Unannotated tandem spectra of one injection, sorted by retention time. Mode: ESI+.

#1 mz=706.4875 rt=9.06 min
87.049=24; 89.064=61; 99.084=47; 115.078=44; 117.094=100;
133.089=77; 144.080=28; 157.125=37; 166.094=25; 175.135=88;
177.114=55; 221.141=27; 233.177=43; 363.202=23; 389.254=27;
393.208=29; 405.250=19; 419.262=20; 435.257=24; 447.283=19;
567.340=19; 579.367=25; 609.388=24; 670.445=20; 681.435=19;
697.440=21; 703.465=24; 703.786=19

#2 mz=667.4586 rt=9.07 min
87.048=27; 89.063=25; 99.084=23; 103.042=31; 115.079=41;
117.095=61; 133.090=56; 151.072=14; 157.124=31; 175.136=61;
177.115=21; 233.175=32; 389.248=29; 405.246=14; 447.294=37;
565.336=17; 621.419=20; 641.378=17; 645.089=24; 651.416=22;
653.408=16; 664.087=15; 664.435=100; 664.756=19; 664.949=17;
665.092=18; 665.422=33; 665.749=17

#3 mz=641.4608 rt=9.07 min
87.048=14; 99.084=11; 108.089=12; 115.080=20; 117.095=47;
133.088=20; 144.080=14; 157.124=12; 166.094=10; 175.135=34;
177.113=12; 233.176=16; 313.199=12; 331.207=11; 371.236=11;
389.252=33; 437.237=18; 447.291=34; 495.281=11; 505.335=26;
553.318=12; 563.376=19; 611.363=14; 621.418=15; 638.373=23;
638.717=12; 639.412=100; 639.745=95

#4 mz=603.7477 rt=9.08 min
87.047=10; 89.066=6; 117.095=25; 133.087=10; 175.137=18;
177.116=7; 233.176=7; 313.201=7; 331.212=6; 377.172=6;
389.252=14; 403.243=6; 432.249=6; 435.220=8; 447.292=17;
448.295=8; 461.275=7; 465.266=7; 503.316=6; 505.332=12;
523.315=6; 563.375=8; 600.382=8; 600.728=100; 601.065=98;
601.397=53; 601.724=21; 602.061=7

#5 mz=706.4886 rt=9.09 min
87.048=21; 89.064=31; 99.085=22; 115.079=47; 117.095=100;
133.088=52; 144.080=30; 157.126=30; 166.093=18; 175.137=54;
177.115=38; 233.177=34; 349.186=16; 407.224=14; 437.237=17;
505.326=19; 535.345=15; 579.371=17; 625.380=14; 637.412=14;
648.769=17; 649.101=15; 649.438=15; 667.427=19; 681.450=19;
683.414=14; 695.455=16; 703.453=17

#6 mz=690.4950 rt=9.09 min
87.048=24; 89.063=37; 99.085=48; 115.079=31; 117.095=100;
133.089=56; 144.080=22; 157.126=34; 175.137=67; 177.116=31;
233.177=28; 363.198=20; 374.227=20; 389.247=26; 391.228=18;
396.243=18; 432.270=18; 447.288=37; 505.328=26; 563.373=24;
579.370=19; 621.421=20; 623.395=19; 653.398=19; 687.417=21;
688.108=23; 688.450=47; 688.783=41

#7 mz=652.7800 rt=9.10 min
87.048=31; 89.066=34; 99.085=39; 103.043=28; 108.090=25;
115.079=46; 117.094=100; 133.090=55; 157.125=35; 175.136=70;
177.116=33; 191.093=24; 233.175=35; 313.198=26; 371.244=26;
381.221=22; 389.233=31; 419.225=23; 447.292=40; 505.332=37;
630.090=28; 637.413=24; 649.417=54; 649.756=41; 650.085=32;
650.413=37; 650.660=23; 650.744=23

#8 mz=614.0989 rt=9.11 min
87.049=25; 89.065=30; 99.084=29; 115.078=22; 117.095=100;
133.089=36; 175.137=51; 233.175=34; 313.200=52; 331.207=38;
349.184=44; 355.070=49; 389.252=65; 407.227=27; 418.252=24;
447.294=80; 448.295=22; 505.330=72; 506.340=22; 523.309=22;
534.334=23; 563.377=66; 564.378=24; 581.353=42; 610.733=26;
611.066=23; 611.394=54; 611.894=30

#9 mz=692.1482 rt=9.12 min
87.049=24; 89.064=20; 99.084=27; 115.079=29; 117.095=100;
133.090=50; 151.088=17; 157.126=31; 166.092=15; 175.136=48;
177.115=30; 221.140=18; 233.177=29; 313.203=16; 389.251=30;
405.249=16; 447.294=40; 477.301=20; 505.333=20; 563.375=26;
565.359=15; 593.383=18; 609.383=18; 637.415=18; 681.436=16;
688.784=26; 689.119=16; 689.449=16

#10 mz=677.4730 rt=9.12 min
87.049=54; 89.064=66; 99.085=40; 115.079=28; 117.095=100;
133.089=83; 157.125=46; 175.136=77; 177.115=37; 233.177=35;
371.236=23; 389.250=34; 391.232=27; 393.213=31; 405.246=31;
419.263=26; 435.259=27; 447.290=37; 463.283=25; 505.339=35;
507.315=24; 521.330=25; 563.378=25; 625.383=24; 651.430=23;
653.406=27; 674.440=46; 674.778=27

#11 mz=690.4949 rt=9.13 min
87.047=28; 89.064=34; 99.084=60; 115.080=34; 117.094=100;
133.088=65; 144.080=30; 157.124=29; 166.092=25; 175.135=59;
177.116=44; 233.175=42; 389.250=63; 405.247=26; 419.265=28;
447.295=30; 477.298=32; 505.334=47; 507.321=21; 563.381=37;
621.413=34; 623.400=31; 639.395=21; 679.455=28; 687.417=28;
688.108=52; 688.444=87; 688.783=75

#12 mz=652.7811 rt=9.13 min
81.035=17; 89.063=20; 99.084=39; 103.043=25; 115.079=40;
117.095=82; 133.088=30; 157.125=42; 175.135=60; 177.117=25;
233.178=16; 371.242=19; 389.254=43; 407.190=22; 418.235=18;
429.286=17; 447.292=36; 448.297=15; 505.337=38; 506.338=15;
563.343=30; 563.379=27; 621.387=24; 639.362=17; 649.424=76;
649.760=100; 650.096=55; 650.422=33

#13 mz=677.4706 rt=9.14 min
87.048=37; 89.064=41; 99.085=42; 108.089=17; 115.078=28;
117.095=100; 133.090=79; 144.079=26; 157.125=30; 166.093=20;
175.135=74; 177.116=42; 233.176=33; 363.202=18; 389.249=21;
393.214=20; 405.248=18; 447.292=21; 477.300=17; 505.334=17;
535.342=22; 579.368=17; 593.391=20; 623.395=17; 637.415=19;
667.422=18; 674.103=23; 674.447=18

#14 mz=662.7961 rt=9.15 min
87.048=41; 89.063=33; 99.084=42; 103.042=24; 108.089=22;
115.079=41; 117.094=100; 133.089=74; 157.126=41; 175.135=58;
233.176=25; 305.158=21; 361.224=28; 371.245=21; 389.251=41;
405.246=22; 447.293=44; 463.290=22; 505.331=30; 507.316=26;
593.391=33; 609.385=23; 623.406=26; 637.415=26; 659.436=44;
659.699=50; 659.769=39; 659.942=29

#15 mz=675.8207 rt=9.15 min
87.047=41; 89.064=42; 99.084=43; 115.079=49; 117.095=100;
133.089=94; 157.124=34; 173.101=22; 175.135=62; 177.116=38;
233.176=29; 331.204=23; 389.255=34; 393.212=22; 433.272=24;
447.292=35; 491.318=32; 505.335=31; 535.345=24; 539.306=22;
563.381=46; 621.420=23; 667.421=27; 672.407=26; 672.743=28;
673.435=35; 673.773=37; 674.104=40

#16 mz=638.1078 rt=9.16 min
87.048=78; 103.043=37; 117.095=100; 133.089=45; 157.124=29;
175.135=99; 233.175=41; 313.201=21; 331.210=35; 363.167=32;
371.236=25; 389.253=50; 396.228=24; 421.205=32; 425.249=21;
447.260=36; 447.293=79; 505.336=50; 537.287=36; 549.367=19;
563.377=50; 617.916=23; 621.425=38; 634.748=56; 635.081=73;
635.146=35; 635.411=54; 636.150=22

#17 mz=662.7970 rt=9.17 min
87.047=35; 89.063=41; 99.085=52; 115.078=41; 117.095=100;
133.089=68; 144.081=24; 157.126=38; 175.135=51; 177.114=39;
233.178=36; 371.234=26; 389.251=42; 419.260=29; 447.285=57;
505.327=40; 535.343=25; 563.380=37; 579.371=25; 621.411=30;
653.408=22; 659.439=56; 659.686=30; 659.764=38; 659.940=37;
660.109=23; 660.199=24; 660.446=23

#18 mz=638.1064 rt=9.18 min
87.049=38; 89.064=13; 99.084=14; 103.042=13; 115.079=22;
117.094=54; 133.090=23; 157.126=31; 175.136=35; 177.118=13;
186.126=15; 233.176=14; 255.160=13; 313.198=29; 331.209=15;
363.164=21; 371.241=14; 389.251=37; 421.210=16; 447.295=39;
505.333=30; 563.377=23; 621.418=18; 634.751=66; 635.087=100;
635.152=15; 635.420=61; 635.755=30

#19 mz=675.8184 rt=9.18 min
87.049=45; 89.063=30; 99.084=37; 115.079=40; 117.095=96;
133.089=85; 157.107=27; 157.124=28; 175.136=86; 177.114=50;
233.174=48; 313.200=33; 331.207=28; 371.242=29; 375.230=28;
389.250=69; 397.230=31; 447.291=81; 484.293=28; 505.334=86;
549.363=30; 563.372=64; 597.346=40; 621.420=62; 655.389=30;
673.436=91; 673.770=100; 674.106=72

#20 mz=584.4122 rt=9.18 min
87.050=29; 99.085=27; 115.079=26; 117.095=96; 133.090=31;
151.087=27; 157.108=33; 157.125=52; 175.133=64; 299.136=31;
301.154=70; 331.213=55; 377.212=37; 389.254=100; 403.251=33;
432.275=33; 435.265=25; 447.292=78; 448.293=32; 461.299=52;
493.303=32; 505.334=50; 551.340=25; 563.380=61; 581.045=43;
581.383=43; 582.367=50; 582.867=27

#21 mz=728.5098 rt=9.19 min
87.048=3; 99.084=4; 115.078=3; 117.094=12; 133.089=3;
157.108=2; 157.125=3; 175.136=9; 186.126=4; 215.149=2;
233.177=4; 313.200=3; 331.210=4; 371.243=2; 389.252=8;
390.254=2; 447.294=11; 448.295=3; 505.334=9; 506.342=2;
563.376=8; 564.379=2; 621.415=7; 622.422=3; 679.457=5;
680.465=2; 725.120=2; 728.499=100

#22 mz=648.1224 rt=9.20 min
87.049=25; 89.064=31; 99.084=38; 115.079=56; 117.095=100;
133.088=72; 157.124=57; 175.135=71; 177.115=35; 191.132=24;
233.177=54; 371.239=29; 389.251=49; 393.212=26; 447.292=45;
477.303=37; 491.322=27; 505.291=24; 505.331=34; 549.362=25;
563.377=30; 595.368=26; 621.412=35; 623.398=26; 637.413=25;
644.753=24; 645.092=35; 645.426=26

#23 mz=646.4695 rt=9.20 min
87.048=29; 89.064=21; 99.085=31; 115.079=38; 117.094=100;
133.089=51; 157.124=25; 175.135=64; 177.116=43; 233.176=33;
371.240=21; 389.246=38; 393.211=25; 405.245=20; 419.261=26;
447.290=57; 461.291=23; 505.335=36; 563.375=25; 593.396=20;
621.417=23; 642.911=20; 643.165=41; 643.415=38; 644.068=33;
644.418=41; 644.756=49

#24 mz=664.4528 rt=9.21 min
89.063=21; 99.083=32; 115.078=35; 117.095=100; 133.089=47;
157.125=37; 175.136=63; 177.115=39; 186.126=24; 233.176=35;
313.203=32; 331.210=30; 371.243=28; 375.236=21; 389.253=61;
433.261=39; 437.236=29; 447.293=80; 462.281=27; 491.310=37;
495.277=26; 505.333=71; 506.337=25; 549.356=33; 563.372=55;
607.396=23; 611.360=31; 621.419=49

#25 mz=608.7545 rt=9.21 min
87.048=33; 99.086=39; 103.040=24; 115.079=31; 117.094=83;
158.078=32; 175.137=59; 233.177=28; 275.111=27; 313.196=31;
331.210=46; 333.154=34; 371.239=31; 389.255=100; 391.187=21;
410.238=29; 447.291=69; 448.297=23; 449.236=28; 468.282=22;
468.792=25; 505.335=52; 507.279=27; 563.371=49; 565.314=32;
605.396=43; 605.726=60; 606.063=38

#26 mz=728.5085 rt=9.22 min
87.048=3; 89.065=2; 99.084=4; 115.079=3; 117.095=9;
133.089=2; 157.107=2; 157.126=3; 175.136=7; 177.117=3;
186.128=3; 233.176=3; 313.199=3; 331.211=3; 371.240=3;
389.251=8; 390.257=2; 447.293=10; 448.298=2; 505.333=8;
506.341=2; 563.375=8; 564.378=3; 621.418=6; 622.420=2;
679.462=4; 726.795=2; 728.499=100

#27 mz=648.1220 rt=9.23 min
87.050=19; 89.063=27; 99.084=39; 115.079=26; 117.094=100;
133.089=45; 157.109=20; 157.125=40; 175.137=78; 177.117=23;
233.178=34; 313.201=33; 331.212=23; 371.240=29; 389.252=63;
393.209=32; 447.293=86; 469.288=27; 477.302=21; 505.336=59;
506.339=25; 563.374=47; 567.339=20; 621.419=29; 623.410=19;
625.378=29; 644.748=19; 645.084=22

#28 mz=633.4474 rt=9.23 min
87.048=39; 89.063=30; 99.083=21; 108.090=25; 115.078=45;
117.094=100; 133.089=52; 157.125=50; 175.135=59; 177.117=31;
233.178=30; 331.207=27; 349.186=26; 363.168=21; 389.250=47;
391.229=27; 405.247=26; 447.286=42; 477.305=25; 505.331=44;
563.372=42; 593.388=24; 609.381=23; 621.416=30; 630.086=24;
630.412=29; 630.744=21; 631.907=41

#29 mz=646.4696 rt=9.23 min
87.048=27; 89.064=27; 99.085=35; 115.079=37; 117.094=100;
133.088=24; 175.136=81; 177.115=37; 233.178=54; 313.199=31;
331.211=29; 371.236=30; 389.250=78; 393.211=45; 429.284=25;
433.278=22; 447.294=84; 469.290=28; 505.334=58; 563.376=44;
567.339=29; 621.419=50; 625.379=37; 643.403=43; 643.665=33;
644.085=48; 644.417=51; 644.755=63

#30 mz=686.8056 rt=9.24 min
87.048=35; 89.064=35; 99.084=66; 103.043=28; 115.078=26;
117.095=84; 133.090=55; 157.125=47; 175.136=100; 177.116=22;
233.178=56; 389.249=49; 403.240=23; 447.255=31; 447.291=51;
512.331=24; 563.366=27; 621.418=24; 664.104=45; 664.442=30;
664.778=35; 679.456=27; 683.449=60; 683.777=34; 683.952=28;
684.106=34; 684.430=33; 684.953=43

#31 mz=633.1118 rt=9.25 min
81.036=17; 87.049=38; 89.064=18; 99.085=24; 108.090=21;
115.079=27; 117.094=100; 133.089=46; 157.125=28; 175.135=66;
177.116=21; 233.178=27; 313.200=20; 331.213=19; 349.184=26;
389.249=59; 390.253=20; 447.291=54; 465.265=17; 487.326=16;
505.331=52; 523.311=22; 563.375=39; 581.356=18; 621.414=23;
629.740=18; 630.078=21; 630.411=25

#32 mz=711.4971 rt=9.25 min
87.048=21; 89.063=35; 99.085=38; 115.079=36; 117.094=100;
133.089=59; 157.125=37; 175.134=77; 177.116=23; 233.177=35;
291.217=16; 377.212=18; 389.246=18; 435.255=17; 447.292=17;
449.271=16; 505.330=19; 507.313=17; 621.414=19; 623.397=18;
639.398=16; 653.416=23; 667.427=19; 681.440=20; 708.128=25;
708.463=43; 708.797=27; 709.465=19

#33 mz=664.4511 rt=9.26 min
87.047=60; 99.085=55; 115.079=27; 117.094=100; 133.089=29;
144.081=43; 157.125=40; 175.135=62; 177.114=25; 233.176=26;
313.199=41; 331.210=54; 375.221=27; 389.252=73; 433.263=38;
437.235=46; 447.290=65; 448.296=35; 462.280=25; 491.302=27;
505.335=61; 506.336=25; 553.316=27; 563.378=49; 564.377=28;
578.367=28; 611.365=29; 621.417=59

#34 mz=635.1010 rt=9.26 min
87.049=42; 99.084=41; 115.079=40; 117.094=96; 133.089=33;
157.107=31; 157.124=38; 175.135=75; 233.177=30; 313.203=36;
331.204=34; 349.181=30; 389.250=76; 418.254=27; 433.277=31;
447.291=100; 448.292=27; 476.299=30; 505.333=79; 506.338=31;
523.306=28; 563.373=67; 581.348=45; 607.407=28; 621.417=49;
631.910=29; 632.162=31; 632.410=59

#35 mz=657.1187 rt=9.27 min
87.047=43; 89.064=22; 99.084=21; 103.042=30; 108.088=24;
115.078=22; 117.094=100; 133.089=46; 157.124=36; 175.137=60;
177.115=26; 233.177=33; 313.198=22; 389.254=38; 437.234=24;
447.288=44; 505.335=31; 563.376=32; 621.414=27; 634.752=35;
635.095=35; 635.420=36; 651.396=22; 654.096=42; 654.421=39;
654.755=41; 655.086=24; 655.430=24

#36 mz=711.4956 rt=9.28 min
87.048=46; 89.064=50; 99.085=68; 115.080=44; 117.094=100;
133.089=98; 144.081=24; 157.125=45; 175.135=77; 177.115=46;
233.175=37; 389.248=27; 405.245=22; 437.241=23; 447.287=26;
463.288=29; 535.342=23; 567.335=22; 609.384=29; 623.396=22;
637.416=23; 653.416=26; 681.434=21; 683.418=24; 695.458=26;
708.127=37; 708.467=29; 709.469=26

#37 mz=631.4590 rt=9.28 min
89.064=21; 99.083=19; 115.079=27; 117.094=89; 133.089=34;
157.126=24; 175.135=64; 177.114=23; 233.176=33; 313.199=24;
331.211=25; 349.184=37; 389.250=61; 407.223=21; 447.291=87;
448.298=18; 465.263=19; 476.299=18; 505.329=59; 506.338=19;
563.375=43; 581.352=24; 621.413=35; 628.378=20; 628.713=26;
629.049=20; 629.410=100; 629.744=75

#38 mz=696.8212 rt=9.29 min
87.048=30; 89.064=32; 99.084=75; 115.079=31; 117.094=100;
133.088=75; 157.125=30; 175.136=67; 177.116=39; 233.178=34;
377.214=22; 393.211=27; 447.289=36; 463.287=29; 505.327=23;
507.312=29; 563.366=27; 565.358=24; 579.370=25; 593.388=38;
609.381=25; 651.430=23; 667.418=26; 681.441=23; 693.457=42;
693.788=55; 694.120=30; 694.455=25

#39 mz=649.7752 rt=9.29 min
87.048=33; 89.064=37; 99.084=28; 115.078=38; 117.094=88;
133.089=45; 157.127=33; 175.134=68; 177.117=31; 186.127=25;
233.177=36; 313.199=31; 371.241=30; 389.251=87; 393.211=38;
440.266=21; 447.294=100; 451.255=20; 498.309=28; 505.334=98;
509.293=28; 527.832=21; 556.851=24; 563.376=71; 567.338=23;
621.420=48; 622.421=23; 625.377=41

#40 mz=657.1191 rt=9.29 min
87.048=34; 89.064=37; 99.084=38; 103.043=41; 115.078=41;
117.094=100; 133.090=46; 157.124=34; 175.135=82; 177.115=26;
233.175=25; 331.209=24; 371.243=27; 389.250=41; 447.294=41;
505.330=32; 563.368=27; 595.369=25; 621.421=47; 634.752=40;
635.091=49; 635.421=35; 653.412=22; 653.752=25; 654.087=52;
654.420=38; 654.751=24; 655.083=31

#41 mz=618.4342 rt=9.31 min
89.064=20; 115.079=24; 117.095=86; 133.089=44; 157.123=28;
175.136=66; 177.114=23; 233.176=31; 305.157=29; 313.199=37;
331.211=42; 363.199=31; 389.253=75; 421.244=22; 425.263=25;
429.281=21; 447.294=100; 448.296=21; 483.306=23; 505.336=60;
506.336=23; 512.323=24; 537.325=34; 563.377=65; 595.363=30;
615.069=39; 615.400=40; 615.742=24

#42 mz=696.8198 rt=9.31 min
87.048=32; 89.063=38; 99.084=50; 115.078=31; 117.095=100;
133.090=78; 144.080=26; 157.125=59; 175.136=86; 177.115=53;
233.175=33; 389.247=36; 391.231=26; 433.276=22; 447.294=26;
449.272=26; 505.334=33; 521.335=22; 549.348=28; 563.376=32;
623.398=26; 637.414=20; 651.435=22; 667.424=21; 679.457=21;
681.440=24; 693.459=31; 693.792=35

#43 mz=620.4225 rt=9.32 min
87.049=20; 99.085=20; 117.094=71; 133.089=36; 157.125=25;
175.136=59; 177.114=25; 233.177=28; 305.156=24; 313.199=24;
331.216=29; 351.227=19; 363.201=25; 371.241=20; 389.252=83;
390.258=18; 396.242=26; 425.264=28; 429.284=21; 447.295=100;
448.299=18; 454.286=18; 479.280=20; 483.306=23; 505.335=74;
563.380=59; 564.386=24; 595.367=30

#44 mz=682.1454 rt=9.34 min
87.049=32; 89.064=34; 99.085=48; 115.079=43; 117.095=100;
133.089=77; 144.079=27; 157.124=35; 175.135=84; 177.115=40;
233.177=47; 313.202=26; 389.252=36; 391.232=34; 405.247=28;
447.295=39; 477.305=27; 505.338=35; 535.345=27; 579.369=25;
593.388=26; 621.417=25; 623.398=27; 651.433=25; 667.417=29;
678.783=26; 679.110=43; 679.454=84

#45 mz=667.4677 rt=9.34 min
87.049=73; 89.065=21; 99.084=52; 108.090=21; 115.079=50;
117.095=100; 133.089=59; 157.125=48; 175.136=69; 177.114=47;
233.177=54; 389.255=28; 391.230=24; 419.264=29; 421.246=22;
435.262=22; 447.291=41; 505.335=24; 521.328=22; 563.372=23;
579.373=27; 637.418=24; 664.102=53; 664.440=78; 664.778=41;
665.110=31; 665.420=29

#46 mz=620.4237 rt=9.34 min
99.085=25; 115.078=51; 117.094=86; 133.089=28; 157.107=38;
157.125=32; 175.136=73; 186.126=23; 233.177=25; 305.159=50;
313.198=54; 331.209=39; 363.202=26; 371.242=34; 389.251=100;
396.242=26; 421.244=48; 425.263=27; 439.276=25; 447.294=100;
448.300=22; 454.282=28; 483.303=40; 505.335=65; 537.325=38;
541.348=22; 563.378=75; 595.366=47

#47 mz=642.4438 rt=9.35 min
99.085=33; 108.091=28; 115.080=44; 117.094=92; 157.125=40;
175.136=93; 233.176=51; 313.198=39; 331.214=38; 377.181=31;
389.218=28; 389.253=77; 435.221=27; 447.293=100; 461.282=30;
493.264=25; 505.332=52; 519.323=24; 551.304=26; 563.376=52;
620.079=25; 620.422=26; 621.415=40; 639.418=56; 639.756=37;
640.085=35; 640.413=73; 640.915=32

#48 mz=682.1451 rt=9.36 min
81.036=23; 87.048=30; 89.064=38; 99.085=49; 115.079=34;
117.095=100; 133.090=59; 157.126=37; 175.135=66; 177.115=39;
233.178=29; 389.253=52; 393.211=21; 403.244=21; 433.275=22;
447.292=48; 491.313=18; 505.336=32; 549.357=21; 553.321=18;
563.378=31; 607.399=22; 611.363=25; 621.421=28; 669.404=24;
678.782=39; 679.113=30; 679.456=45

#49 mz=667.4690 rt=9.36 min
87.049=67; 89.064=33; 99.084=46; 115.079=43; 117.095=100;
133.088=49; 157.126=32; 175.136=58; 177.116=40; 233.177=39;
377.216=23; 389.252=29; 405.241=23; 419.262=31; 447.294=32;
505.332=32; 563.366=22; 621.415=23; 651.422=24; 664.103=42;
664.435=46; 664.776=37; 665.435=25

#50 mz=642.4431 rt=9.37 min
87.048=34; 99.084=40; 115.078=23; 117.095=92; 133.089=28;
157.126=21; 175.136=71; 177.114=21; 233.177=39; 313.198=22;
319.137=21; 331.213=32; 371.235=27; 389.252=50; 429.284=25;
435.263=25; 447.293=59; 461.274=28; 490.292=26; 505.331=57;
563.376=48; 621.417=31; 639.078=24; 639.423=100; 639.760=84;
640.091=72; 640.408=70; 640.915=42

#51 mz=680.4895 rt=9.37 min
87.049=22; 89.064=22; 99.085=39; 115.080=28; 117.095=100;
133.089=47; 157.126=31; 175.136=80; 177.114=24; 233.177=33;
313.201=22; 331.210=18; 389.253=53; 404.241=20; 437.237=24;
447.294=45; 491.311=22; 505.335=54; 549.359=30; 563.379=45;
607.386=19; 611.360=28; 621.419=30; 669.401=22; 677.410=59;
678.110=82; 678.442=97; 678.773=53

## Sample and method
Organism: Mus musculus
Acquired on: impact
Study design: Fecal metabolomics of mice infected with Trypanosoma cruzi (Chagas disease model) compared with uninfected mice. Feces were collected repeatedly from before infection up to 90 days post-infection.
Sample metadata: extract: 50% methanol; infection phase: post; treatment: Trypanosoma cruzi infection (CL+Luc); health: Chagas disease (infected); latitude and longitude as deposited: 32.84 N, 117.26 W; material: feces; time: day 14 post-infection; method: LC-MS C18 positive ESI, maXis Impact
